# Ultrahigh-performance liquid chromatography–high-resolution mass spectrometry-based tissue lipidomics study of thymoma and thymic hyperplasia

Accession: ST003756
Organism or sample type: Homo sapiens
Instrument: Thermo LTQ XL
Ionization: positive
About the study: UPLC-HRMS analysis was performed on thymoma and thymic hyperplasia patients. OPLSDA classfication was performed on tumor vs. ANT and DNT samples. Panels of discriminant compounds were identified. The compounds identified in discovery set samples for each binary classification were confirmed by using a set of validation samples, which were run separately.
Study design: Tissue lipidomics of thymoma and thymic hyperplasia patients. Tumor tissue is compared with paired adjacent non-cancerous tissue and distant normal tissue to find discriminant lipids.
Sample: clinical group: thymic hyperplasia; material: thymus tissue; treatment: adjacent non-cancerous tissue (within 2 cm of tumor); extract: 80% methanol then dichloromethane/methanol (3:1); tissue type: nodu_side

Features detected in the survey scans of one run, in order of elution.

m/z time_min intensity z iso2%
384.358 9.76 1.6e4 - -
765.563 9.76 9.0e3 - -
634.540 9.77 8.9e4 - -
771.632 9.77 1.5e4 - -
384.337 9.77 1.5e4 - -
804.590 9.77 1.4e4 1 -
603.499 9.77 1.3e4 - -
746.698 9.77 1.3e4 - -
746.516 9.77 9.6e3 - -
843.592 9.79 9.0e3 - -
772.604 9.80 2.4e4 - -
810.580 9.80 1.3e4 - -
796.651 9.80 1.3e4 - -
754.575 9.82 8.5e4 1 11
660.556 9.82 7.5e4 1 -
130.159 9.82 1.1e4 - -
812.504 9.82 9.2e3 - -
612.556 9.82 9.0e3 - -
198.307 9.83 2.6e4 - -
734.624 9.83 1.4e4 - -
525.542 9.83 9.7e3 - -
688.587 9.83 9.0e3 - -
764.558 9.85 1.6e4 - -
804.573 9.85 1.4e4 - -
769.592 9.85 1.3e4 - -
812.669 9.85 1.3e4 - -
812.556 9.86 2.4e4 - -
796.595 9.86 2.0e4 - -
589.479 9.86 1.2e4 1 -
812.684 9.86 1.1e4 - -
184.073 9.86 1.0e4 - -
768.528 9.86 9.6e3 - -
430.408 9.88 8.4e4 - -
584.524 9.88 6.3e4 1 -
524.539 9.88 2.2e4 - -
605.453 9.88 1.5e4 - -
787.581 9.88 9.0e3 - -
338.331 9.89 1.2e4 - -
780.591 9.91 2.0e4 1 -
686.571 9.92 1.5e4 - -
740.560 9.92 1.5e4 - -
797.599 9.94 1.1e4 - -
198.305 9.95 2.2e4 - -
812.686 9.95 1.2e4 - -
330.337 9.95 1.1e4 - -
384.356 9.95 1.0e4 - -
431.411 9.95 1.0e4 - -
715.549 9.95 9.2e3 - -
889.651 9.95 8.9e3 - -
820.582 9.97 2.2e4 1 -
407.332 9.97 1.5e4 - -
812.659 9.99 2.5e4 1 -
339.345 9.99 2.0e4 - -
677.531 9.99 1.3e4 - -
842.576 9.99 9.9e3 - -
384.336 10.00 1.3e4 - -
770.643 10.00 1.1e4 - -
813.549 10.02 1.9e4 - -
890.662 10.02 1.3e4 1 -
770.629 10.02 1.3e4 - -
732.590 10.02 1.2e4 - -
828.664 10.02 1.1e4 - -
338.329 10.02 9.5e3 - -
787.627 10.02 9.0e3 - -
551.558 10.03 2.9e4 - -
792.550 10.03 2.0e4 1 -
200.175 10.03 2.0e4 - -
814.642 10.03 1.8e4 - -
801.618 10.05 5.8e4 1 -
676.527 10.05 3.0e4 - -
848.650 10.06 6.8e4 1 18
796.587 10.08 4.6e4 1 -
752.497 10.08 2.5e4 - -
786.638 10.08 1.2e4 - -
866.651 10.08 1.2e4 - -
790.581 10.08 9.8e3 - -
733.596 10.09 9.8e3 - -
550.555 10.11 6.8e4 - -
752.477 10.11 1.8e4 1 -
752.422 10.11 1.1e4 - -
198.308 10.12 2.9e4 - -
827.662 10.12 1.8e4 - -
838.662 10.12 1.5e4 - -
786.576 10.12 1.3e4 - -
778.553 10.12 1.3e4 - -
735.545 10.12 1.2e4 - -
630.535 10.12 9.7e3 - -
720.570 10.12 9.5e3 - -
752.522 10.14 5.7e4 - -
753.539 10.14 3.7e4 - -
752.605 10.14 3.5e4 1 -
781.581 10.14 2.0e4 - -
838.604 10.14 1.9e4 - -
752.659 10.14 1.7e4 - -
754.587 10.14 1.4e4 - -
752.699 10.14 1.4e4 - -
384.338 10.14 1.4e4 - -
200.178 10.15 1.9e4 - -
734.545 10.15 1.4e4 - -
114.066 10.15 1.3e4 - -
